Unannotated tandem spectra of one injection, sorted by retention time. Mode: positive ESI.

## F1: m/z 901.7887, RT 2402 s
249.0324, 23
869.7303, 48
870.6814, 19
883.6470, 100
884.6509, 43

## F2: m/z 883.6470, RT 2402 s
217.0471, 7
231.0918, 16
248.9829, 100
319.3712, 4
337.3846, 36
435.4503, 4
449.4930, 6
529.3916, 77
530.4037, 11
571.5706, 5
584.7241, 8
585.3943, 54
586.3425, 14
603.4840, 23
653.5881, 8

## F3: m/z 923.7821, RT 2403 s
270.9909, 100
289.0405, 12
457.4178, 23
458.4587, 6
625.4702, 9
643.5162, 46
644.5372, 14
675.7271, 55
676.7463, 19
677.8554, 5
737.7245, 4
755.7386, 86
756.7141, 37
757.7670, 6
811.7371, 43
812.8217, 21
813.9415, 5
891.7014, 84
892.7054, 33
893.8618, 8
905.6964, 45
906.7556, 23
907.8624, 5
921.7886, 8

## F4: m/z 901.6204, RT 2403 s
249.1090, 20
733.6365, 5
869.6537, 47
883.6600, 100

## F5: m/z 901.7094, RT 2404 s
249.0812, 21
869.6438, 40
881.7269, 7
883.6594, 100

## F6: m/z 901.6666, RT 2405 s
249.1768, 20
869.7063, 45
870.7188, 17
883.6841, 100
884.7395, 43

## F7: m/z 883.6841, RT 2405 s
217.0603, 9
231.0742, 15
249.0504, 100
435.3416, 8
449.3686, 10
529.4108, 82
530.4278, 10
571.5240, 9
585.5298, 56
586.5090, 11
603.3209, 25
604.4351, 6
653.5746, 4

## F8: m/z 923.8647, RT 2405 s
271.0221, 100
272.1160, 4
289.0723, 12
457.3942, 22
458.4082, 6
625.5799, 7
643.4282, 65
644.5909, 20
675.7777, 52
676.7407, 22
755.7464, 69
756.7772, 36
757.8712, 6
811.7553, 41
812.7596, 19
891.6906, 83
892.7435, 33
893.6983, 9
905.7249, 45
906.8601, 25
907.8912, 5
921.9448, 12

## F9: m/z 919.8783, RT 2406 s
271.1282, 10
363.1038, 36
641.4556, 78
642.4400, 16
643.5171, 100
644.4172, 6
673.7155, 11
753.8837, 20
809.8693, 11
889.7770, 13
901.1848, 7
901.8504, 12
903.5805, 17

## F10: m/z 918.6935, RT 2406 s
363.1391, 48
641.3621, 100
642.5619, 14
643.5858, 27
650.8348, 13
887.6868, 5
899.8162, 8
900.6635, 5
901.7836, 8
916.8117, 5

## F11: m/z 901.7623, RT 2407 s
249.1464, 21
869.7327, 46
870.8074, 18
883.6836, 100
884.8016, 44

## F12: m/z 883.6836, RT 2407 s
217.0847, 5
231.0380, 9
249.0779, 100
357.3604, 6
435.3062, 4
449.2756, 8
529.3257, 75
530.4820, 13
585.4794, 52
586.5942, 11
603.3796, 27

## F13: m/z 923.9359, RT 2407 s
271.1247, 100
272.1161, 4
289.1025, 17
457.3837, 17
458.4230, 5
625.4752, 9
643.4945, 66
644.4795, 24
675.7121, 48
676.8085, 28
755.7100, 82
756.7736, 40
757.8690, 8
811.8381, 38
812.7792, 22
813.8187, 5
829.8372, 6
891.6840, 84
892.8198, 41
893.9675, 9
905.7955, 50
906.8001, 26
907.9030, 5
921.8807, 12

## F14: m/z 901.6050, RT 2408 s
249.0417, 17
869.6757, 48
883.7586, 100

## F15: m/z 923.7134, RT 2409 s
271.0214, 73
289.1725, 13
625.4682, 4
643.4960, 100
644.5435, 17
675.7736, 37
676.7768, 7
755.7539, 60
756.8840, 14
811.7863, 40
812.7766, 7
829.9794, 6
891.6896, 77
892.7983, 14
905.7954, 38
906.8989, 7
921.8125, 25

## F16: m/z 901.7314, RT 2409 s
249.1634, 19
869.6968, 40
870.7871, 17
883.7073, 100
884.7175, 35

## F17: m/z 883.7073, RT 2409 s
216.9762, 6
231.0146, 15
249.0931, 100
435.4617, 8
449.4368, 6
529.3152, 82
530.4008, 19
571.6049, 6
585.5042, 55
586.5184, 13
603.3484, 26

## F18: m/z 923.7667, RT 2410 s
271.0207, 100
289.1711, 16
457.4299, 21
458.4474, 4
625.4545, 6
643.3503, 82
644.4224, 20
645.3866, 4
675.8741, 49
676.8293, 20
677.8848, 5
755.7587, 89
756.7906, 37
757.8473, 6
811.8307, 41
812.7034, 21
813.7798, 6
829.8335, 5
891.7862, 78
892.7483, 37
893.6768, 8
905.8118, 43
906.7397, 21
907.7669, 6
921.7980, 12

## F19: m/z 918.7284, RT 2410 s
363.1500, 48
641.4251, 100
642.5073, 10
643.5521, 29
899.0995, 5

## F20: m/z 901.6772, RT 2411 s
249.1143, 18
869.6763, 42
883.6368, 100

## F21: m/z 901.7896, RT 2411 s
249.0208, 24
869.6299, 44
870.7194, 19
883.5901, 100
884.7386, 48

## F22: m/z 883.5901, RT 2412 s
217.0223, 8
231.0937, 18
249.1808, 100
435.5298, 5
449.4465, 10
491.5340, 5
529.2811, 72
530.3943, 10
585.4077, 50
586.5417, 15
603.3566, 18

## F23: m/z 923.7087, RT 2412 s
271.0478, 100
272.0804, 5
289.0182, 12
457.4853, 23
458.4738, 4
625.4890, 7
642.6112, 9
643.5355, 95
644.5460, 25
675.7050, 54
676.8256, 23
677.9064, 6
755.6882, 77
756.7065, 40
757.7986, 7
811.7805, 35
812.8226, 21
813.8948, 5
829.7928, 8
891.7241, 81
892.7225, 36
893.8225, 10
905.7902, 41
906.8130, 22
907.7351, 5
921.7989, 16

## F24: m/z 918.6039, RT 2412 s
363.1938, 51
641.4162, 100
642.7459, 7
643.5435, 20
650.8422, 4
899.7219, 5

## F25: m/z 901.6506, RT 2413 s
249.1389, 21
867.7263, 6
869.7151, 49
870.6860, 6
881.7449, 12
883.0425, 22
883.7318, 100
884.8165, 5

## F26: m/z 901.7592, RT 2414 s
249.0803, 20
869.6980, 45
870.7016, 19
883.6909, 100
884.7606, 43

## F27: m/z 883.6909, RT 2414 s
217.0162, 6
231.0290, 15
249.0955, 100
319.3055, 5
449.5358, 10
529.2725, 79
530.4742, 13
571.5485, 4
585.4855, 60
586.5203, 11
603.4699, 17

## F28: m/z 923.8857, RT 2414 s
271.0899, 96
289.0061, 13
457.4058, 21
625.3763, 8
643.4693, 100
644.4539, 25
645.5319, 7
675.8029, 43
676.8351, 24
755.7883, 77
756.7468, 32
757.8130, 7
811.8049, 35
812.8458, 20
829.8884, 5
891.7355, 75
892.7853, 38
893.9224, 8
905.7605, 39
906.8138, 21
907.7525, 5
921.7422, 15

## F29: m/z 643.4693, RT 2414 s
208.9774, 26
238.9824, 5
271.1552, 100
289.0893, 7
363.1320, 45
364.0229, 12
457.5150, 60
458.5403, 14
475.5621, 6
489.4857, 9
531.3972, 15
532.6193, 4
611.3708, 57
612.3857, 5
625.4871, 25
626.4492, 18
627.3035, 7

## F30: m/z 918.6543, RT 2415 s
363.2137, 58
641.4765, 100
642.5821, 9
643.3893, 23

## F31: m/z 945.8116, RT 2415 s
199.0209, 6
261.0651, 7
293.0519, 100
665.3421, 15
777.6890, 25
778.7578, 11
811.8519, 4
913.8531, 8
927.8238, 22
928.8242, 14

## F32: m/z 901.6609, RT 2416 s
249.1040, 21
869.6442, 44
870.6733, 19
883.5823, 100
884.6934, 40

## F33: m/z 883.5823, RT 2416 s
217.1346, 7
231.1034, 15
249.0564, 100
338.4147, 5
357.2994, 7
435.3425, 5
449.4785, 9
529.3016, 66
530.3433, 8
571.3980, 6
585.4525, 68
586.5073, 15
603.4506, 25

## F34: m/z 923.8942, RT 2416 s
271.0690, 71
289.0708, 9
457.4666, 15
625.4481, 6
643.4766, 100
644.5240, 26
645.4777, 6
675.7834, 31
676.8060, 18
677.9991, 4
755.7265, 55
756.7847, 32
757.8572, 7
811.9072, 31
812.8441, 16
891.7522, 70
892.8132, 29
893.7750, 8
905.8904, 36
906.8438, 15
907.9334, 4
921.7044, 12

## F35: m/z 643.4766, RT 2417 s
209.1224, 17
271.0718, 100
272.1088, 7
363.2257, 62
364.1659, 19
365.1081, 9
457.4341, 95
458.5279, 7
475.4557, 17
489.4990, 5
531.5002, 33
532.4618, 8
549.5572, 11
611.4423, 67
612.4555, 11
625.5480, 40
626.4728, 10

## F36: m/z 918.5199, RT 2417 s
363.1873, 46
641.4182, 100
642.8049, 5
643.5530, 13

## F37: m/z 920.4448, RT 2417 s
363.0874, 25
641.4821, 44
642.5220, 13
643.4355, 100

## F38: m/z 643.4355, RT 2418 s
209.0401, 6
271.0346, 19
363.1114, 100
364.1247, 7
457.3379, 11
531.4219, 4
611.3816, 7
625.2421, 6

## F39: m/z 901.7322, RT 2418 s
248.9851, 22
869.6641, 45
870.6709, 17
883.6398, 100
884.6273, 40

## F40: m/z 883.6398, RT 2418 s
217.0357, 5
230.9911, 20
249.1300, 100
250.0498, 4
338.3669, 8
357.2448, 12
529.3524, 80
530.2951, 9
571.3110, 11
585.3735, 50
586.4161, 17
603.4421, 28
604.4097, 7
653.5059, 7

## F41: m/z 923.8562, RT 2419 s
270.9974, 85
289.1395, 11
363.1583, 4
457.4866, 17
642.5740, 10
643.4167, 100
644.4578, 30
645.4932, 5
675.8248, 37
676.8532, 19
755.7632, 58
756.8027, 31
757.7375, 5
811.7463, 34
812.7612, 14
813.7613, 4
829.9723, 4
891.7696, 63
892.6531, 34
893.7534, 9
905.8074, 40
906.7254, 19
907.8320, 5
921.7547, 16

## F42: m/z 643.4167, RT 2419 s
177.1337, 6
209.0594, 16
239.0471, 5
271.1672, 81
272.1068, 10
289.0541, 20
345.0883, 5
363.0867, 100
364.1334, 25
365.2195, 13
457.5291, 67
458.5387, 10
475.5584, 32
531.4937, 42
611.4604, 45
612.3704, 13
625.4620, 29
626.3043, 16

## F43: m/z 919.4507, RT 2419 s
363.1370, 60
641.3267, 100
642.3979, 19
643.3950, 18
644.5556, 5
901.6214, 8

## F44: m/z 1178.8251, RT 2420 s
923.8188, 26
924.8790, 7
963.6375, 11
964.8911, 11
965.8296, 13
966.8798, 8
967.7911, 100
1109.1914, 4
1175.9752, 5

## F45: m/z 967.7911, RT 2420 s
315.0912, 100
675.9108, 13
933.9524, 10
935.2646, 10
935.9269, 47
965.7787, 73

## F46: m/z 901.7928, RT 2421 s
248.9783, 21
869.6398, 43
870.7066, 18
883.5823, 100
884.6233, 41

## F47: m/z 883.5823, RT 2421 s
217.0124, 9
231.0550, 19
249.0830, 100
435.3393, 6
449.3743, 7
529.3724, 67
530.3965, 11
585.4820, 68
586.5501, 8
603.3464, 22

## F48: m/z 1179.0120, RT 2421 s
923.8893, 24
924.8901, 5
963.7654, 6
964.7115, 6
965.7641, 15
966.5983, 5
967.7446, 100
1109.9265, 5
1175.9800, 5

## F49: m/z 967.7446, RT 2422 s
314.9644, 100
673.9725, 6
675.8115, 15
933.8727, 11
935.2022, 10
935.8777, 77
965.6709, 74

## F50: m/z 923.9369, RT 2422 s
271.1536, 79
289.0035, 9
457.4783, 15
643.5070, 100
644.4164, 27
645.4481, 8
675.7776, 34
676.8083, 16
755.7150, 57
756.7157, 23
757.8824, 6
811.8034, 26
812.8412, 16
813.9222, 4
891.7305, 63
892.7631, 27
893.7960, 6
905.8185, 31
906.8117, 17
921.7664, 11

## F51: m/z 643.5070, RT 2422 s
190.8987, 4
209.1955, 28
271.0740, 99
272.1076, 14
289.0593, 24
363.1563, 100
364.1354, 38
365.1373, 18
457.4428, 78
458.5467, 16
475.4615, 10
531.4529, 21
611.5168, 63
612.5576, 26
625.6248, 18
626.4686, 8
627.5483, 11

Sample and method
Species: Natrarchaeobius chitinivorans
Acquired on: LTQ XL
Study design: Intact polar lipids of halo(alkali)philic archaea from hypersaline lakes were profiled, one run per strain. The design is a survey of lipid composition across species, with no experimental treatment.
Setting: hypersaline lake isolate
Material: archaeal biomass lipid extract
Study: Lipidome of archaea From Hypersaline Lakes2
Keywords: amylolytic natronoarchaea, sulfur-respiring haloarchaea, hypersaline lakes, lipids, archaea
